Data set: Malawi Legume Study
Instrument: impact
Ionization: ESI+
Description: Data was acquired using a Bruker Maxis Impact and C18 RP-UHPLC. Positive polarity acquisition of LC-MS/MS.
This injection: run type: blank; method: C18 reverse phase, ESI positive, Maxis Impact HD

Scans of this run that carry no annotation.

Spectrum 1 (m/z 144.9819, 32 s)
strong (>30%): 121.966 144.981
medium (5-30%): 79.054 88.027 98.107 117.960 118.944 123.962 125.983 129.971 131.964 132.949
weak (<5%): 84.960 90.947 122.849 128.079

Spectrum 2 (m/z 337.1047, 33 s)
strong (>30%): 337.109
medium (5-30%): 81.071 285.877 331.221 335.128
weak (<5%): 175.139 258.106 261.268 263.884 274.895 280.866 289.986 291.249 298.877 304.896 315.958 316.988 320.135 329.967 331.169

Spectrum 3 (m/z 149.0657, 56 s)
strong (>30%): 77.039 106.038 130.939 131.096 132.004 133.039 144.008

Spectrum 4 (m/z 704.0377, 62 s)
strong (>30%): 644.005
medium (5-30%): 228.910 337.105 338.101 357.425 397.455 438.689 445.157 447.904 453.742 481.435 487.480 536.478 539.525 547.333 579.976 595.984 601.058 622.510 645.019 647.898 663.005

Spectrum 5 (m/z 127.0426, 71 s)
strong (>30%): 84.959
medium (5-30%): 84.984 86.958 109.029
weak (<5%): 104.976 120.978

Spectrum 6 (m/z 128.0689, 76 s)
strong (>30%): 83.084 86.958 109.029 128.069
medium (5-30%): 84.960

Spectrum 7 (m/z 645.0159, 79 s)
strong (>30%): 572.607 645.015
medium (5-30%): 215.030 226.901 240.948 329.198 352.314 407.056 448.439 449.008 454.181 456.419 490.558 491.897 495.223 522.997 541.003 556.965 557.329 597.989 617.473 621.053

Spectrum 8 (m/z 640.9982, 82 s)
strong (>30%): 178.998 288.931 292.926 295.152 312.979 336.974 339.390 354.998 376.780 409.260 454.282 472.986 474.794 484.808 499.816 503.915 516.900 530.929 553.583 588.840 611.445 641.004

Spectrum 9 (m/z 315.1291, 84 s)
strong (>30%): 149.061
medium (5-30%): 84.955 105.033 109.090 125.127 150.067 180.883 189.004 195.000 213.007 241.915 244.905 245.070 253.123 257.068 257.166 263.236 267.969 275.998 277.924 291.955 298.212

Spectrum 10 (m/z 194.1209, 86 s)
strong (>30%): 194.120
medium (5-30%): 107.047 155.001 164.037 170.951 173.028 180.958

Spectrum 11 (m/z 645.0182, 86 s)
strong (>30%): 186.968 192.017 268.873 292.939 318.894 319.219 328.962 335.975 345.850 355.992 357.227 439.827 476.849 481.930 547.392 566.530 602.027 622.036 624.814 632.237 634.122 645.021

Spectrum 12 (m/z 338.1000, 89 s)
strong (>30%): 99.992 147.034 181.114 211.074 223.159 238.881 249.068 251.916 254.066 255.970 265.072 266.984 270.947 275.121 295.369 303.956 316.921 317.904 328.910 331.217 331.333 333.022
